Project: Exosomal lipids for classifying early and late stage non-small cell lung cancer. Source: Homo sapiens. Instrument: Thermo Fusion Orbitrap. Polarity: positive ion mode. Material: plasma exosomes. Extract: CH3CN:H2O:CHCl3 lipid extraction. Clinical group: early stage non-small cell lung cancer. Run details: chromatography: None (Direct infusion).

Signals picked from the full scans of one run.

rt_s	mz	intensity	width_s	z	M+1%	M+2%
327	737.167	6.8e4	54	-	-	-
327	278.211	6.0e4	54	-	-	-
332	692.835	1.1e5	258	-	-	-
332	504.858	8.4e4	172	-	-	-
332	640.833	5.8e4	54	-	-	-
337	605.402	5.9e4	48	-	-	-
343	674.593	6.5e4	97	-	-	-
348	924.801	2.0e5	97	-	-	-
348	928.729	1.5e5	258	-	-	-
348	986.713	1.1e5	32	-	-	-
348	513.380	8.0e4	151	-	-	-
348	415.211	7.3e4	124	-	-	-
348	907.852	7.3e4	48	-	-	-
348	565.362	5.7e4	32	-	-	-
353	898.786	1.2e6	59	-	-	-
353	681.637	1.0e5	404	-	-	-
353	885.715	8.9e4	221	-	-	-
353	698.662	8.2e4	242	-	-	-
353	853.804	7.7e4	32	-	-	-
353	354.337	7.5e4	70	-	-	-
353	502.316	6.4e4	86	-	-	-
353	371.316	6.3e4	135	-	-	-
353	272.258	5.5e4	86	-	-	-
359	923.746	1.8e5	43	-	-	-
359	901.726	7.2e4	124	-	-	-
359	932.864	6.8e4	167	-	-	-
359	867.784	6.6e4	97	-	-	-
364	875.710	8.5e4	129	-	-	-
364	964.708	6.7e4	81	-	-	-
364	898.798	6.5e4	102	-	-	-
364	814.625	6.2e4	32	-	-	-
364	207.174	6.0e4	59	-	-	-
370	1007.737	8.5e4	65	-	-	-
375	856.745	1.2e5	355	-	-	-
375	883.772	6.3e4	86	-	-	-
380	498.901	4.7e5	285	-	-	-
380	697.658	1.9e5	194	-	-	-
380	906.760	1.3e5	355	-	-	-
380	955.757	1.2e5	264	1	58	-
380	227.164	7.9e4	70	-	-	-
380	358.308	5.7e4	54	-	-	-
386	898.786	1.2e6	92	-	-	-
386	235.206	7.1e5	38	-	-	-
386	822.754	6.3e5	54	-	-	-
386	924.801	2.3e5	48	-	-	-
386	913.747	1.4e5	178	1	53	-
386	950.743	9.2e4	328	-	-	-
386	958.747	7.7e4	75	-	-	-
386	695.574	7.4e4	86	-	-	-
386	1008.908	7.3e4	108	-	-	-
386	997.774	7.1e4	97	-	-	-
386	891.820	6.5e4	65	-	-	-
386	929.836	6.3e4	65	-	-	-
386	250.178	5.7e4	65	-	-	-
391	886.786	7.5e4	355	-	-	-
391	950.765	6.1e4	54	-	-	-
396	566.889	5.1e5	285	-	-	-
396	634.876	3.8e5	285	-	-	-
396	770.851	1.6e5	296	-	-	-
396	556.860	1.5e5	275	-	-	-
402	624.847	1.5e5	269	-	-	-
402	838.838	9.8e4	258	-	-	-
402	572.845	8.5e4	43	-	-	-
402	608.877	8.1e4	205	-	-	-
402	647.574	8.1e4	151	-	-	-
402	951.819	7.5e4	253	-	-	-
407	226.951	5.9e5	269	-	-	-
407	881.757	4.6e5	328	-	-	-
407	362.926	3.4e5	269	-	-	-
407	488.872	1.4e5	253	-	-	-
407	1011.674	1.2e5	183	-	-	-
407	294.939	1.1e5	339	-	-	-
407	908.776	1.1e5	361	-	-	-
407	955.684	9.7e4	145	-	-	-
407	899.744	9.5e4	32	-	-	-
407	883.764	9.3e4	264	-	-	-
407	852.713	8.4e4	258	-	-	-
407	804.551	7.9e4	172	-	-	-
407	760.822	7.7e4	32	-	-	-
407	827.710	7.2e4	118	-	-	-
407	931.852	6.8e4	38	-	-	-
413	904.744	8.8e4	264	-	-	-
418	1217.869	9.8e4	38	-	-	-
418	217.084	9.0e4	124	-	-	-
418	282.204	9.0e4	361	-	-	-
418	853.804	6.8e4	65	-	-	-
423	300.202	2.9e6	22	-	-	-
429	620.077	7.0e4	65	-	-	-
434	330.300	1.1e5	237	-	-	-
440	709.136	1.1e5	194	-	-	-
440	282.279	9.6e4	291	-	-	-
445	897.731	5.6e5	86	-	-	-
445	378.296	6.2e4	48	-	-	-
450	652.500	1.2e5	118	-	-	-
450	694.496	1.1e5	140	-	-	-
450	519.868	1.0e5	323	-	-	-
450	420.885	7.2e4	22	-	-	-
450	712.500	6.7e4	75	-	-	-
450	901.817	6.5e4	38	-	-	-
456	923.746	1.6e5	22	-	-	-
456	608.473	1.1e5	81	-	-	-
456	759.587	6.1e4	140	-	-	-
461	932.864	7.6e4	38	-	-	-
466	877.805	2.8e6	205	-	-	-
466	740.552	1.1e5	97	-	-	-
466	986.926	1.0e5	398	-	-	-
466	619.743	9.6e4	81	-	-	-
466	1001.791	9.4e4	140	-	-	-
466	737.546	6.9e4	32	-	-	-
472	897.730	6.3e5	32	-	-	-
472	696.526	1.5e5	113	-	-	-
472	669.180	9.5e4	135	-	-	-
477	575.717	9.3e4	86	-	-	-
483	1218.146	1.6e5	43	-	-	-
483	358.243	9.6e4	91	-	-	-
483	209.154	8.3e4	38	-	-	-
493	590.726	1.1e5	70	-	-	-
493	445.288	1.1e5	156	-	-	-
493	372.231	9.8e4	118	-	-	-
493	527.403	7.5e4	43	-	-	-
499	173.449	2.1e5	86	-	-	-
499	582.458	1.2e5	178	-	-	-
499	670.510	1.1e5	161	-	-	-
499	576.051	1.1e5	54	-	-	-
499	714.536	1.1e5	91	-	-	-
499	609.389	1.0e5	86	-	-	-
499	951.819	9.9e4	59	-	-	-
499	810.557	7.9e4	210	-	-	-
504	300.202	1.3e7	91	1	14	1
504	239.149	4.8e6	108	1	10	-
504	283.175	4.2e6	145	1	11	-
504	256.175	3.2e6	102	1	10	-
504	345.231	8.3e5	145	-	-	-
504	282.191	4.3e5	140	-	-	-
504	305.157	2.7e5	118	-	-	-
504	217.105	1.7e5	135	-	-	-
504	641.149	1.5e5	183	-	-	-
504	1218.182	1.3e5	38	-	-	-
504	489.314	1.2e5	124	-	-	-
504	511.328	1.2e5	108	-	-	-
504	538.431	1.2e5	43	-	-	-
504	196.126	1.2e5	97	-	-	-
504	762.513	1.1e5	102	-	-	-
504	462.291	1.1e5	38	-	-	-
504	562.343	9.7e4	65	-	-	-
504	777.123	8.6e4	102	-	-	-
504	167.070	8.6e4	43	-	-	-
504	555.354	8.3e4	108	-	-	-
510	212.149	1.7e5	135	-	-	-
510	253.128	1.2e5	91	-	-	-
510	718.487	1.2e5	129	-	-	-
510	505.174	1.0e5	86	-	-	-
510	314.217	9.7e4	59	-	-	-
510	654.515	9.7e4	54	-	-	-
515	895.715	1.0e6	102	-	-	-
515	897.731	7.8e5	54	-	-	-
515	630.434	1.3e5	124	-	-	-
515	696.438	1.1e5	97	-	-	-
515	698.541	9.1e4	97	-	-	-
520	423.275	1.1e5	129	-	-	-
520	806.539	1.1e5	48	-	-	-
520	689.554	1.1e5	91	-	-	-
520	418.265	9.8e4	91	-	-	-
520	925.761	9.6e4	102	-	-	-
526	401.262	1.0e5	102	-	-	-
531	314.181	1.7e5	156	-	-	-
531	340.197	1.4e5	151	-	-	-
531	277.105	1.3e5	86	-	-	-
531	323.170	1.2e5	97	-	-	-
531	365.157	9.1e4	38	-	-	-
531	302.208	7.7e4	48	-	-	-
536	871.715	2.9e5	113	-	-	-
536	619.743	1.1e5	65	-	-	-
536	374.238	1.1e5	124	-	-	-
536	414.254	1.0e5	81	-	-	-
536	330.212	9.9e4	124	-	-	-
536	931.852	8.0e4	54	-	-	-
547	923.746	3.1e5	91	-	-	-
547	367.196	1.2e5	118	-	-	-
547	792.708	7.7e4	27	-	-	-
553	899.737	1.5e5	172	-	-	-
553	626.484	1.4e5	124	-	-	-
553	562.343	9.9e4	54	-	-	-
553	610.489	9.5e4	75	-	-	-
553	454.342	9.3e4	86	-	-	-
553	593.442	8.9e4	59	-	-	-
558	279.144	9.6e4	97	-	-	-
563	923.746	3.5e5	54	-	-	-
563	986.714	2.2e5	118	-	-	-
563	575.716	1.0e5	48	-	-	-
563	263.201	8.2e4	48	-	-	-
569	895.715	1.4e6	59	-	-	-
569	761.588	6.4e5	328	-	-	-
569	240.232	8.8e4	65	-	-	-
574	822.755	6.7e5	188	-	-	-
574	489.314	1.3e5	32	-	-	-
574	386.222	1.1e5	70	-	-	-
574	796.525	1.1e5	32	-	-	-
574	865.668	1.0e5	65	-	-	-
574	377.282	7.8e4	54	-	-	-
579	972.735	1.1e5	38	-	-	-
579	757.557	7.9e4	48	-	-	-
585	853.803	9.4e4	97	-	-	-
585	1001.761	9.3e4	70	-	-	-
585	533.341	8.9e4	70	-	-	-
585	1031.716	8.9e4	43	-	-	-
590	590.392	1.0e5	145	-	-	-
590	299.258	7.1e4	27	-	-	-
606	391.230	8.2e4	32	-	-	-
